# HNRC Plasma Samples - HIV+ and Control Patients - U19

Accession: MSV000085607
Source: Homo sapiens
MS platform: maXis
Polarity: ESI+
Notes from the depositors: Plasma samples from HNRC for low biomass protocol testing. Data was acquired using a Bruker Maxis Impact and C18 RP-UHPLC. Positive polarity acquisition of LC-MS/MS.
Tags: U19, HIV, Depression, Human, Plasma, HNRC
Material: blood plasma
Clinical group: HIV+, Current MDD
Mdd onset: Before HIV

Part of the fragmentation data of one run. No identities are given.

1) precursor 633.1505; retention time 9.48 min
223.0640 56
287.0089 40
299.0678 27
301.0605 50
355.0697 38
356.0731 50
357.0680 119
358.0650 32
373.1005 29
633.1495 999

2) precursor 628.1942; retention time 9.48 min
223.0636 549
225.0435 216
281.0507 211
285.0088 343
299.0621 495
355.0695 999
356.0700 379
357.0704 220
359.0279 248
371.1038 190

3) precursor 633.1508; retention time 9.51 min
223.0629 68
224.0643 43
225.0575 38
287.0062 37
299.0650 35
301.0594 39
355.0676 60
356.0691 50
357.0658 108
633.1500 999

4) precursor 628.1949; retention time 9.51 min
223.0635 465
225.0416 257
281.0509 218
285.0078 292
299.0610 469
355.0693 999
356.0709 466
357.0671 222
359.0281 249
371.1017 249

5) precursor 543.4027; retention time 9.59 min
245.1529 57
261.1432 202
262.1466 37
265.1765 93
284.2662 33
317.2455 33
543.4022 999

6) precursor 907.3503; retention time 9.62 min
284.8151 29
545.4067 33
690.3127 31
739.3727 52
904.3766 34
905.7380 30
907.3504 999

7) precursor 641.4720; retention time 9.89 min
162.9077 68
184.8917 77
284.8123 60
325.2141 63
359.2163 92
361.2325 999
362.2360 181
638.4544 52
639.4590 120
641.4747 296

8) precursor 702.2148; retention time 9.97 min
223.0637 508
281.0499 183
285.0097 265
299.0624 324
355.0707 999
356.0719 380
357.0676 204
359.0290 334
371.0993 214
429.0863 227

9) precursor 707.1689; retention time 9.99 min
223.0640 55
299.0605 31
355.0687 56
356.0697 55
357.0690 96
358.0671 34
360.0285 32
361.0273 38
431.0878 35
707.1694 999

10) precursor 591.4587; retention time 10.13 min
97.1017 56
184.8886 72
190.9032 63
269.1359 56
319.2253 76
337.2365 549
338.2365 73
339.2455 343
589.4288 84
591.4590 999

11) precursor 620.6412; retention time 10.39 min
331.9536 95
393.9702 241
413.9768 131
415.9733 122
455.9885 173
475.9945 215
477.9899 422
540.0067 999
541.0097 149
558.0162 332

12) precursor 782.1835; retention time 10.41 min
284.8138 114
287.0142 39
342.7809 51
355.0613 40
356.0710 98
357.0709 129
371.1025 48
374.1025 47
615.4904 40
782.1894 999

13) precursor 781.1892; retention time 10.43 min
223.0627 44
299.0635 61
301.0615 53
355.0694 116
356.0699 77
357.0702 106
359.0283 64
372.1048 39
373.0950 50
781.1876 999

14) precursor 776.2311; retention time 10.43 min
223.0636 381
281.0518 218
285.0083 203
299.0625 428
355.0695 999
356.0701 398
357.0690 226
359.0279 432
371.0998 382
429.0879 234

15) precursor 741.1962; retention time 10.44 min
149.0440 305
167.0554 287
239.0952 196
281.0518 355
299.0611 999
300.0618 199
341.0174 185
355.0696 206
359.0277 469
415.0376 244

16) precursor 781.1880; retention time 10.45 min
223.0647 53
299.0618 71
300.0612 60
355.0706 126
356.0700 90
357.0694 127
361.0265 54
371.1032 53
373.1015 46
781.1874 999

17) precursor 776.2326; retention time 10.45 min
223.0639 400
285.0103 341
299.0611 430
355.0696 999
356.0721 299
357.0677 255
359.0280 357
360.0287 212
371.1007 298
429.0901 236

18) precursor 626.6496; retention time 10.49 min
190.9021 132
355.0664 85
456.9940 60
476.9979 67
478.9930 69
541.0115 178
542.0129 157
623.0327 999
624.0367 924
625.0314 111

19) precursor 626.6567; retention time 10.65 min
190.8992 79
478.9948 76
540.0062 76
541.0099 139
542.0082 102
560.0276 74
622.0365 81
623.0305 999
624.0333 865
625.0412 118

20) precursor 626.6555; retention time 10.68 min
190.9006 75
456.9933 53
541.0109 193
542.0137 72
559.0187 65
560.0195 76
622.0498 52
623.0309 999
624.0334 893
625.0343 108

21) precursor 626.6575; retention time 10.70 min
190.9022 63
331.9572 61
355.0685 104
540.0073 81
541.0102 181
542.0099 90
622.0265 78
623.0336 955
624.0344 999
625.0359 121

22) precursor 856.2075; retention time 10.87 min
299.0637 283
355.0712 525
356.0710 439
357.0688 607
358.0695 284
359.0268 190
360.0308 164
373.0992 234
431.0856 175
856.2083 999

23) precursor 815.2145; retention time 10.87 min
221.0839 220
225.0434 204
239.0950 267
281.0522 256
285.0077 213
299.0617 427
355.0699 999
356.0703 377
359.0290 251
415.0352 171

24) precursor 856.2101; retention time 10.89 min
300.0625 161
355.0694 539
356.0702 409
357.0678 554
358.0663 214
359.0286 189
360.0285 202
361.0305 212
373.0985 192
856.2108 999

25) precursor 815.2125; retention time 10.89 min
167.0546 164
221.0829 156
225.0398 175
239.0978 345
281.0486 187
285.0095 261
299.0633 460
355.0691 999
356.0718 186
357.0682 156

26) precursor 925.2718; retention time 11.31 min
223.0629 154
299.0611 280
355.0709 999
356.0706 375
357.0687 213
359.0294 271
371.1004 499
372.1011 217
429.0885 322
445.1190 137

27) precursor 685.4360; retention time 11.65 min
267.1197 7
685.4364 999

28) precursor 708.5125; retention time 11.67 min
439.2076 193
495.2671 851
496.2689 221
551.3304 999
552.3339 426
553.3353 117
607.3922 717
608.3975 422
663.4559 772
664.4604 350

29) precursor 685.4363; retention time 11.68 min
685.4359 999

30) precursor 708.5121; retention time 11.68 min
439.2068 106
495.2670 888
496.2686 297
551.3308 922
552.3344 340
607.3925 999
608.3951 346
663.4544 894
664.4537 348
665.4573 95

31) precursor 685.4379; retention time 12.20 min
82.9450 56
90.9767 120
158.9641 74
187.0285 49
216.9257 63
226.9516 62
335.1478 45
683.4370 53
683.6318 50
685.4377 999

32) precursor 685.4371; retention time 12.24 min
158.9637 84
175.0352 73
176.0622 50
200.9528 77
216.9274 58
226.9490 133
243.9388 63
369.1779 50
683.3608 58
685.4371 999

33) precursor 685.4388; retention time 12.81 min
90.9759 108
135.0030 94
156.9861 56
158.9641 105
176.0652 96
216.9231 87
226.9516 69
315.1926 61
325.1598 54
685.4346 999

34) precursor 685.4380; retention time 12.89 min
90.9779 106
156.9877 62
158.9645 133
175.0362 66
216.9226 106
226.9516 124
325.1626 59
548.9701 69
683.6266 96
685.4366 999

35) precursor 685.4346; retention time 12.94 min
123.0400 79
148.9370 58
156.9871 100
158.9632 98
162.9969 57
175.0330 89
216.9231 170
226.9516 193
683.4316 66
685.4349 999

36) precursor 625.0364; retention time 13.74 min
477.9894 44
540.0062 113
622.0287 999
623.0316 181

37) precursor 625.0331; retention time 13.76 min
477.9898 48
540.0055 122
558.0165 42
622.0284 999
623.0315 187
